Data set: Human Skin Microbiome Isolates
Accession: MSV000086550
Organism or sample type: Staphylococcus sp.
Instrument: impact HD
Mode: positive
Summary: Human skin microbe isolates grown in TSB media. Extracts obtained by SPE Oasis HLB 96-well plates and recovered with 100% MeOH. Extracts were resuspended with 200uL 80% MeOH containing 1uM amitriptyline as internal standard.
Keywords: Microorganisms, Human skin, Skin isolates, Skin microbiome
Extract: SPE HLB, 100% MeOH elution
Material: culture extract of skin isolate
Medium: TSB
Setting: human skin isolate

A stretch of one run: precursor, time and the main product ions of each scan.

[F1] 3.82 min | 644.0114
70.029/44
86.064/34
116.043/41
211.125/64
217.117/42
229.139/100
295.103/57
505.248/51
551.257/53
644.009/89

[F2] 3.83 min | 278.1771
91.022/49
105.040/61
117.041/68
155.062/37
179.064/34
191.065/100
205.082/55
218.091/67
233.116/73
278.177/37

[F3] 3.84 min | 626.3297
183.128/38
211.126/31
273.121/74
274.124/12
301.118/45
326.197/12
398.175/12
541.007/13
623.031/100
624.034/28

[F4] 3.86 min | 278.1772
91.022/52
105.040/61
117.042/78
155.062/39
179.064/36
191.065/100
203.067/34
205.082/54
218.092/69
233.116/68

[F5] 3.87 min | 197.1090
70.030/38
72.046/9
98.029/52
100.045/11
124.084/42
141.113/14
153.043/13
154.049/100
169.111/37
197.109/43

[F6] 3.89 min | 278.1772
91.022/59
105.040/69
117.041/79
155.061/51
178.056/46
191.065/100
204.073/39
205.081/46
218.091/70
233.116/70

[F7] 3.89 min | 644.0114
70.031/21
116.041/14
160.090/24
183.127/18
229.134/24
259.168/23
263.126/42
360.183/100
361.184/20
644.009/46

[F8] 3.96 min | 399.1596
167.037/8
185.050/24
186.053/4
195.035/4
213.048/17
248.102/14
266.114/100
267.117/15
294.113/3
325.132/5

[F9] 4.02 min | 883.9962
86.064/46
120.052/27
215.085/28
229.137/27
299.196/26
328.176/100
370.168/45
383.221/63
427.248/30
668.378/45

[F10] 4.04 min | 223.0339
130.975/7
151.000/7
190.981/60
191.982/11
192.980/9
207.013/73
208.016/8
208.993/100
209.995/11
210.990/12

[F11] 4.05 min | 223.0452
130.975/9
151.000/6
169.011/9
190.981/62
191.979/6
207.014/62
208.013/7
208.993/100
209.993/12
210.992/15

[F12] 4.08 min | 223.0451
130.974/10
148.986/9
151.002/7
169.012/8
190.981/68
192.980/8
207.015/61
208.013/10
208.993/100
210.991/12

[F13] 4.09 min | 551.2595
147.053/6
185.051/5
213.047/10
244.114/11
264.099/9
280.131/100
281.133/26
292.097/4
308.128/33
309.131/10

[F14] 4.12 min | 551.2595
167.040/9
185.048/10
213.049/10
244.111/13
251.130/5
280.131/100
281.134/24
308.126/23
309.132/14
549.327/8

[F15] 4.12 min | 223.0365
98.945/13
112.962/19
130.975/48
148.987/43
151.000/19
177.068/14
190.980/45
207.014/100
208.010/15
208.994/93

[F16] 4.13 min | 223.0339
98.943/37
112.963/33
130.975/56
148.988/52
149.073/17
190.980/95
207.013/89
208.995/100
210.104/28
210.990/22

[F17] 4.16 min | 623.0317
331.943/14
393.964/21
413.970/14
415.967/14
455.983/18
475.990/23
477.985/38
540.004/100
558.015/30
623.032/86

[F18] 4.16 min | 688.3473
183.129/31
211.125/35
229.137/10
268.061/11
326.197/15
335.140/100
336.140/21
363.135/37
364.141/11
460.192/8

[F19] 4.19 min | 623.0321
331.944/14
393.964/23
413.971/15
415.966/14
455.982/20
475.990/24
477.985/38
540.004/100
558.015/34
623.032/90

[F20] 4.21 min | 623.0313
331.944/14
393.963/26
413.971/15
415.966/15
455.983/20
475.989/22
477.985/38
540.004/100
558.015/35
623.031/90

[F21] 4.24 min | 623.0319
331.943/13
393.963/24
413.970/16
415.965/15
455.983/22
475.990/25
477.986/41
540.004/100
558.015/30
623.031/86

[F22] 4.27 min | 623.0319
331.943/14
393.964/26
413.971/15
415.967/15
455.983/22
475.989/22
477.986/39
540.004/100
558.015/35
623.032/93

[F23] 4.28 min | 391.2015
130.974/12
148.987/9
197.106/5
279.113/5
303.114/9
389.224/7
391.203/100

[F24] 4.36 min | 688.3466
116.042/12
183.128/62
211.126/61
268.057/26
326.197/20
335.140/100
336.143/22
363.138/67
364.140/16
460.195/14

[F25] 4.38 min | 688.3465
116.042/12
183.128/56
211.126/51
268.057/27
326.198/20
335.140/100
336.141/16
363.137/67
364.137/12
460.192/14

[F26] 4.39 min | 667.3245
129.076/2
150.985/6
168.996/4
187.013/3
213.047/4
264.098/90
265.102/23
266.107/4
292.095/100
293.100/27

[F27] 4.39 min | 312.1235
167.038/57
168.043/7
185.050/100
186.053/12
195.034/6
213.047/39
248.104/20
249.101/4
266.114/72
267.117/7

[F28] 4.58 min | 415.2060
91.021/6
107.056/11
119.058/100
120.061/11
130.975/2
135.055/15
136.057/3

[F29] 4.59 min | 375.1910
154.992/6
179.032/7
211.061/19
302.122/6
319.126/12
343.164/61
344.167/15
358.188/93
359.191/25
375.191/100

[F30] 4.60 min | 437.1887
303.106/3
375.194/2
397.173/67
398.178/15
399.177/3
415.186/15
416.187/4
437.188/100

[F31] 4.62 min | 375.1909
179.031/7
211.061/20
302.122/7
319.125/11
343.164/62
344.166/15
358.187/96
359.191/24
360.189/6
375.191/100

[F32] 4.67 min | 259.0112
98.944/7
100.961/6
112.962/12
116.956/6
130.975/100
148.987/81
166.957/11
167.000/29
184.969/13
223.029/7

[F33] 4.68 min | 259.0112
74.896/5
98.945/12
112.963/10
130.975/100
136.056/5
148.988/57
166.955/7
167.001/37
184.969/7
223.032/6

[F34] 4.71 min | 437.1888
130.973/7
148.991/7
223.032/4
245.112/4
303.111/13
437.188/100

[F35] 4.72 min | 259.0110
98.946/5
100.960/5
107.020/5
116.957/5
130.975/100
148.988/63
166.957/8
167.000/27
184.970/9
223.032/6

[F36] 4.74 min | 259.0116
98.947/9
100.961/5
107.018/4
112.961/12
130.975/100
136.982/4
148.988/79
166.957/11
167.000/36
184.969/6

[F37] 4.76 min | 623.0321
331.945/11
393.963/23
413.972/14
415.966/14
455.983/21
475.989/23
477.986/37
540.003/100
558.015/32
623.032/87

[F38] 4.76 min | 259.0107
98.941/4
100.960/4
112.964/11
118.974/4
130.974/100
148.988/72
154.048/4
166.956/10
167.000/22
184.968/6

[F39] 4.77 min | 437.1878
130.975/10
148.986/12
167.000/5
184.972/4
303.108/12
437.188/100

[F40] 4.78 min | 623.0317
331.944/14
393.964/21
413.971/15
415.968/13
455.983/20
475.990/23
477.985/37
540.004/100
558.015/31
623.032/87

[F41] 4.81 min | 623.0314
331.944/13
393.964/23
413.971/16
415.967/14
455.982/19
475.990/24
477.985/39
540.004/100
558.015/34
623.031/88

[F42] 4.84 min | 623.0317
331.944/12
393.963/23
413.970/16
415.966/14
455.982/19
475.990/21
477.985/39
540.004/100
558.015/31
623.031/88

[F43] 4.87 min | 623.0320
331.944/11
393.964/23
413.970/15
415.966/12
455.983/19
475.990/22
477.985/38
540.004/100
558.015/34
623.032/85

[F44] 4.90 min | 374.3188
50.057/4
98.944/4
112.963/5
130.976/18
148.989/19
166.999/4
223.030/13
255.217/100
256.224/12
374.323/5

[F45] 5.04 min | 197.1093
70.029/39
72.045/18
92.989/9
98.029/73
124.085/42
141.114/9
153.043/15
154.049/100
169.111/29
197.109/34

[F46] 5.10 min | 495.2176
105.004/54
106.007/5
154.991/6
211.059/15
318.117/3
373.183/6
374.178/3
439.151/14
478.215/6
495.216/100

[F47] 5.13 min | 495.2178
105.004/59
106.007/13
148.990/6
150.980/6
211.062/19
345.184/5
439.152/17
440.154/8
478.212/6
495.217/100

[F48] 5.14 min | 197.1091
70.029/51
72.046/12
98.029/63
124.084/37
130.977/8
141.113/20
153.041/8
154.049/100
169.111/15
197.109/41

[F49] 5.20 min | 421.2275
112.961/22
130.976/68
146.956/39
148.988/38
166.999/24
221.036/34
321.133/85
322.134/19
419.175/100
421.226/91

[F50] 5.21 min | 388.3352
70.030/5
114.062/9
115.008/6
130.975/5
132.076/67
133.079/6
150.087/6
283.251/100
284.253/22
388.335/14

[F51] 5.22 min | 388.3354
88.043/5
114.064/10
132.075/74
133.076/4
148.988/4
150.089/6
225.024/5
283.250/100
284.251/16
388.334/17

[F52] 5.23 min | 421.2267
130.974/100
146.959/22
148.988/50
167.000/44
203.026/14
221.036/31
321.131/52
419.180/90
419.276/10
421.227/99

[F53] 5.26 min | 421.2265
98.944/12
112.961/20
130.975/100
131.978/12
146.958/40
148.987/55
221.036/20
321.133/37
413.966/14
421.222/53

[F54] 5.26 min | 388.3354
88.043/10
114.062/10
132.076/82
133.078/6
148.988/13
150.091/11
225.027/10
283.251/100
284.251/22
388.334/14

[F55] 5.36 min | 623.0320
331.944/11
393.964/23
413.971/14
415.966/14
455.983/21
475.990/24
477.986/39
540.004/100
558.015/33
623.032/87

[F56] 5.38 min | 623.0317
331.944/10
393.964/21
413.971/14
415.966/16
455.983/19
475.989/23
477.986/36
540.004/100
558.014/33
623.032/88

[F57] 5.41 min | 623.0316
331.944/13
393.964/22
413.970/13
415.966/16
455.982/20
475.990/26
477.985/39
540.003/100
558.014/35
623.031/88

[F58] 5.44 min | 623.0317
331.944/14
393.963/25
413.972/17
415.966/16
455.983/23
475.989/25
477.985/43
540.004/100
558.014/33
623.031/87

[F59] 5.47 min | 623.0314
331.944/12
393.963/25
413.971/16
415.967/12
455.981/19
475.988/22
477.986/37
540.004/100
558.016/34
623.031/87

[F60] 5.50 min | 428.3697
83.052/4
148.990/5
166.965/3
301.101/3
309.266/100
310.268/20
311.274/4
428.366/6

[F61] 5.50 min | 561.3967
559.146/5
559.508/5
561.397/100

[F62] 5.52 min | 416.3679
283.250/37
284.254/11
297.267/100
298.271/22
416.369/9

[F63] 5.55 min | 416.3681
119.059/4
283.251/63
284.252/15
297.266/100
298.270/24
416.366/8

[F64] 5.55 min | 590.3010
244.067/6
311.284/100
312.288/32
324.029/6
510.351/5
547.283/6

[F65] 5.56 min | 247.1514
98.029/15
103.026/7
120.055/29
124.059/100
148.064/21
154.050/27
165.089/7
172.090/5
245.111/9

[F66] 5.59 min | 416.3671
119.057/3
283.251/100
284.253/21
297.267/35
298.272/11
416.369/5

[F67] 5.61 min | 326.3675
184.185/2
186.201/20
187.204/4
326.368/100

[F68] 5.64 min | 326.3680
85.068/1
184.186/3
186.201/23
187.204/3
326.368/100

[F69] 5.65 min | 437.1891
132.075/100
133.077/10
283.249/7
340.308/16
395.161/73
396.161/21
397.153/9
437.188/57

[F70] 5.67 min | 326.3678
76.971/1
130.976/1
148.988/1
184.185/2
185.191/1
186.201/27
187.206/3
326.368/100

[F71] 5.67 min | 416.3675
70.030/6
114.064/8
132.075/94
150.089/10
283.252/5
297.268/5
311.284/100
312.288/29
313.287/5
416.364/23

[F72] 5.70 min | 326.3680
184.185/3
186.201/27
187.205/2
326.368/100

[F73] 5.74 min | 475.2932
251.032/100
252.034/13
307.099/80
308.102/18
311.291/3
325.111/2
363.164/68
364.168/15
365.168/3
419.229/2

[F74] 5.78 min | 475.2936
105.003/8
147.090/5
195.065/7
251.032/100
252.036/12
307.098/74
308.103/19
311.288/3
363.164/65
364.163/11

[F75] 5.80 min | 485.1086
485.108/100

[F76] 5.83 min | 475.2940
251.031/100
252.035/18
269.043/4
307.098/74
308.103/19
363.164/61
364.168/21
381.175/2
419.230/4
420.231/2

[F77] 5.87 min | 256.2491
88.043/11
93.041/3
95.053/3
102.061/15
116.080/5
130.097/4
130.968/3
256.248/100

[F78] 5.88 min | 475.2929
174.994/3
251.032/100
252.033/10
307.097/80
308.101/15
363.162/73
364.168/16
365.169/2
419.226/5
420.229/2

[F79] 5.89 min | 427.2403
109.073/3
188.996/5
301.131/7
302.132/2
311.282/100
312.286/13
315.110/9
427.239/22

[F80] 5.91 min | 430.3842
124.994/3
297.269/2
311.283/100
312.286/24
315.108/4
316.116/2
428.244/4
430.382/13

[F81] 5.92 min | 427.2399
167.085/3
188.995/4
301.132/4
311.283/100
312.288/14
315.105/5
427.238/19

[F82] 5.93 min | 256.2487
88.042/14
102.062/9
148.987/6
158.131/4
256.248/100

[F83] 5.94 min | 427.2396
146.094/6
237.089/5
311.283/100
312.286/17
315.109/7
427.235/13

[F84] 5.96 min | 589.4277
80.914/3
305.251/4
310.300/3
501.206/4
558.013/7
589.428/100

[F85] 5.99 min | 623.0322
331.943/13
393.963/23
413.971/16
415.966/13
455.982/17
475.990/23
477.985/41
540.004/100
558.015/33
623.032/97

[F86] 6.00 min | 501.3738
171.041/3
499.210/2
499.279/2
499.320/3
501.373/100

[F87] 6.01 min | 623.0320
331.944/14
393.964/20
413.971/16
415.968/14
455.983/22
475.990/20
477.986/40
540.004/100
558.015/31
623.031/97

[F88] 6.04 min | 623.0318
331.943/12
393.964/25
413.971/14
415.966/14
455.983/19
475.988/23
477.985/40
540.004/100
558.015/35
623.032/91

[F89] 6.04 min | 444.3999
171.118/3
311.284/100
312.288/23
313.293/3
325.302/6
326.304/3
444.397/11

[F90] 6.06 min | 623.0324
331.943/13
393.963/23
413.971/18
415.966/15
455.982/21
475.990/23
477.986/39
540.004/100
558.014/35
623.032/90

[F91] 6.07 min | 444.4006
311.283/100
312.288/24
313.289/4
325.300/7
444.401/13

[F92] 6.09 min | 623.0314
331.944/14
393.964/24
413.971/15
415.965/14
455.983/20
475.990/21
477.985/38
540.004/100
558.016/34
623.032/89

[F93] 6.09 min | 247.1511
98.030/7
107.030/5
120.054/24
124.060/100
148.063/30
149.065/7
154.049/23
165.093/5

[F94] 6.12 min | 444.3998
311.283/100
312.288/28
313.292/5
444.400/12

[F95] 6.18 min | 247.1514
98.029/8
107.030/10
120.054/23
121.060/4
124.059/100
125.061/8
148.063/30
154.049/17
165.090/13
172.091/4

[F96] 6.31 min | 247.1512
83.027/3
98.029/5
107.029/5
120.052/11
124.060/100
125.064/4
148.062/26
149.062/3
154.050/16
165.092/10

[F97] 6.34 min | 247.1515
107.031/10
120.054/14
124.060/100
125.061/4
148.063/17
149.063/5
154.049/15
165.090/11
189.093/3

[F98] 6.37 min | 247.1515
83.027/6
98.031/3
107.031/9
120.053/14
124.059/100
148.062/22
149.065/3
154.050/10
165.092/8

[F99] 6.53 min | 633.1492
223.046/2
300.048/2
355.061/6
356.060/4
357.058/7
358.059/2
359.020/2
589.299/2
631.462/2
633.150/100

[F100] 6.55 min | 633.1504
223.046/3
225.029/3
284.997/3
286.997/3
299.050/4
301.049/4
355.061/6
356.059/3
357.058/7
633.150/100

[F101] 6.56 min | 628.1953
223.046/43
225.026/31
284.997/33
285.997/11
299.050/40
355.060/100
356.061/37
357.059/17
359.022/19
371.091/18

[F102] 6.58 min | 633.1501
223.046/4
225.035/3
299.051/4
300.050/3
301.044/3
355.061/3
356.061/3
357.058/6
361.021/3
633.150/100

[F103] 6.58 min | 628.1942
223.046/61
225.027/32
284.997/46
285.998/16
299.050/43
300.051/14
355.061/100
356.060/47
357.061/24
359.020/33

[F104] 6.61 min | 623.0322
331.943/13
393.964/24
413.971/15
415.966/16
455.983/19
475.990/25
477.986/39
540.004/100
558.015/35
623.032/99

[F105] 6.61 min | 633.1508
223.047/6
225.028/4
227.024/4
286.997/4
299.054/6
301.051/6
355.059/7
356.063/6
357.060/12
633.149/100

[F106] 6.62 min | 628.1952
73.011/17
223.046/51
225.026/33
281.037/22
284.997/53
299.050/63
355.060/100
356.063/47
357.058/24
359.021/25

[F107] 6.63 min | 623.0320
331.945/12
393.964/24
413.970/16
415.968/11
455.984/23
475.990/22
477.985/38
540.004/100
558.015/33
623.031/97

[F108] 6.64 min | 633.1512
194.984/9
223.049/5
283.038/5
284.994/7
286.997/8
355.061/6
356.064/6
633.151/100

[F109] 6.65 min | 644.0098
255.216/6
283.249/7
642.423/100

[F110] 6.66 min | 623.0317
331.944/12
393.964/22
413.971/15
415.967/14
455.982/18
475.989/20
477.985/36
540.004/100
558.015/30
623.032/96

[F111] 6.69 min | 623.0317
331.944/13
393.963/24
413.971/16
415.966/15
455.983/20
475.990/23
477.985/39
540.003/100
558.015/35
623.032/94

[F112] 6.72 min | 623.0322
331.944/13
393.964/21
413.972/15
415.966/14
455.983/22
475.990/23
477.986/39
540.004/100
558.015/33
623.031/92

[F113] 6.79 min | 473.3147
249.053/32
250.052/6
305.118/73
306.122/12
307.099/12
361.184/100
362.187/31
363.160/9
363.195/8
417.253/22

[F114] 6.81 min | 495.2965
493.212/5
493.256/5
495.297/100

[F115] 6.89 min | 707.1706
223.049/5
286.992/3
299.053/3
300.050/4
355.061/5
356.066/4
357.061/9
359.022/3
361.018/3
707.171/100

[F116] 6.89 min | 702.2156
223.047/39
225.026/23
284.999/28
299.050/52
355.061/100
356.060/46
357.060/19
359.019/50
371.094/18
429.081/22

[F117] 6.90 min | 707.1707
223.046/4
284.997/4
299.051/5
301.048/3
355.061/5
356.062/6
357.060/8
359.020/3
361.020/4
707.170/100

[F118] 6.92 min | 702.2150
223.046/41
225.026/23
284.997/35
299.050/54
355.061/100
356.062/29
357.059/26
359.020/45
371.093/25
429.084/22
